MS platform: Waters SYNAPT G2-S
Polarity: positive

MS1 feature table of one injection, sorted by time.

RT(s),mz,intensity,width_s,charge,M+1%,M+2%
722,373.121,1.4e3,43,1,22,-
722,332.331,1.2e3,242,-,-,-
722,201.110,5.9e2,56,-,-,-
722,177.114,5.4e2,108,-,-,-
722,166.109,4.7e2,48,-,-,-
722,161.107,3.9e2,168,-,-,-
722,172.113,3.9e2,89,-,-,-
722,489.193,3.4e2,40,-,-,-
722,231.083,3.2e2,28,-,-,-
722,520.821,2.6e2,31,-,-,-
722,299.146,2.6e2,64,-,-,-
722,509.096,2.3e2,25,-,-,-
722,171.121,2.3e2,44,-,-,-
722,285.127,2.2e2,48,-,-,-
725,174.128,1.4e3,229,-,-,-
725,187.094,6.6e2,222,-,-,-
725,389.094,5.5e2,33,-,-,-
725,376.216,4.8e2,56,-,-,-
725,307.188,3.3e2,25,-,-,-
730,122.097,1.7e3,240,-,-,-
730,638.213,1.4e3,13,-,-,-
730,245.100,1.2e3,253,-,-,-
730,377.120,5.7e2,168,-,-,-
730,430.387,4.6e2,92,-,-,-
730,148.113,4.3e2,144,-,-,-
730,165.102,3.9e2,160,-,-,-
730,135.092,3.8e2,140,-,-,-
730,149.108,3.8e2,92,-,-,-
730,441.106,3.6e2,51,-,-,-
730,338.106,2.9e2,76,-,-,-
730,191.030,2.9e2,44,-,-,-
730,100.076,2.2e2,28,-,-,-
730,719.542,2.1e2,25,-,-,-
730,166.085,2.0e2,68,-,-,-
734,201.073,1.3e3,240,-,-,-
734,271.152,1.1e3,217,1,27,-
734,355.152,4.6e2,16,-,-,-
734,399.308,3.4e2,33,-,-,-
734,171.063,3.3e2,120,-,-,-
734,350.265,3.2e2,28,-,-,-
734,733.534,2.8e2,35,-,-,-
734,265.140,2.8e2,44,-,-,-
734,380.900,2.5e2,51,-,-,-
734,399.247,2.5e2,28,-,-,-
738,123.092,1.6e3,237,-,-,-
738,840.652,1.1e3,20,-,-,-
738,103.076,4.7e2,200,-,-,-
738,702.859,4.3e2,177,-,-,-
738,361.237,3.7e2,28,-,-,-
738,167.080,2.9e2,25,-,-,-
738,256.263,2.6e2,31,-,-,-
738,152.022,2.4e2,76,-,-,-
742,682.798,4.1e2,96,-,-,-
742,179.118,3.5e2,124,-,-,-
742,138.091,3.2e2,51,-,-,-
742,445.168,3.0e2,112,-,-,-
742,162.113,2.8e2,64,-,-,-
742,437.205,2.3e2,33,-,-,-
742,190.110,2.3e2,61,-,-,-
745,705.130,2.6e3,15,1,71,61
745,375.214,1.5e3,242,-,-,-
745,179.064,1.4e3,237,-,-,-
745,712.231,6.0e2,15,-,-,-
745,366.139,5.8e2,76,-,-,-
745,245.136,5.3e2,76,-,-,-
745,195.123,4.0e2,99,-,-,-
745,818.673,3.8e2,44,-,-,-
745,181.114,2.1e2,44,-,-,-
750,360.363,4.2e2,68,-,-,-
750,614.811,3.9e2,157,-,-,-
750,377.211,3.2e2,96,-,-,-
750,168.113,3.2e2,51,-,-,-
750,259.094,3.1e2,104,-,-,-
750,801.691,3.1e2,28,-,-,-
750,167.118,2.9e2,56,-,-,-
750,124.076,2.8e2,53,-,-,-
750,182.191,2.7e2,64,-,-,-
750,191.118,2.1e2,44,-,-,-
750,536.163,1.7e2,40,-,-,-
753,846.693,3.6e2,36,-,-,-
753,533.218,2.8e2,104,-,-,-
753,188.119,2.7e2,28,-,-,-
753,207.124,2.5e2,25,-,-,-
753,505.166,2.4e2,40,-,-,-
753,187.145,2.3e2,76,-,-,-
758,317.120,2.5e3,253,-,-,-
758,139.087,4.6e2,101,-,-,-
758,280.096,4.0e2,41,-,-,-
758,302.079,3.7e2,88,-,-,-
758,184.111,3.5e2,31,-,-,-
758,410.854,3.3e2,76,-,-,-
758,250.179,2.8e2,28,-,-,-
758,121.077,2.2e2,25,-,-,-
758,161.018,1.8e2,23,-,-,-
762,233.078,1.0e3,145,-,-,-
762,402.357,4.5e2,48,-,-,-
762,313.162,4.0e2,101,-,-,-
762,577.242,3.9e2,48,-,-,-
762,333.150,3.9e2,56,-,-,-
762,190.133,3.7e2,56,-,-,-
